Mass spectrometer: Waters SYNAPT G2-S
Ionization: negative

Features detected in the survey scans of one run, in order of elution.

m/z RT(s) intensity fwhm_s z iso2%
612.783 864 7.0e2 40 - -
230.882 864 4.3e2 7 - -
308.898 865 3.4e2 30 - -
264.874 866 3.4e2 23 - -
362.818 867 4.2e2 11 - -
332.876 867 3.9e2 15 - -
576.734 869 6.7e2 29 - -
476.775 869 6.6e2 25 - -
410.823 869 3.6e2 11 - -
308.864 871 5.9e2 27 - -
634.762 871 4.5e2 8 - -
680.769 873 3.6e2 27 - -
566.779 874 5.9e2 24 - -
218.869 874 4.3e2 33 - -
196.902 875 3.8e2 20 - -
296.845 876 7.3e2 18 - -
195.913 876 5.6e2 5 - -
273.883 876 4.0e2 16 - -
628.752 877 4.7e2 10 - -
444.872 877 3.9e2 12 - -
530.767 878 4.6e2 18 - -
477.812 880 3.4e2 24 - -
400.861 881 4.1e2 7 - -
281.249 882 3.7e2 16 - -
444.867 884 4.1e2 15 - -
241.911 887 4.2e2 29 - -
400.868 888 4.3e2 13 - -
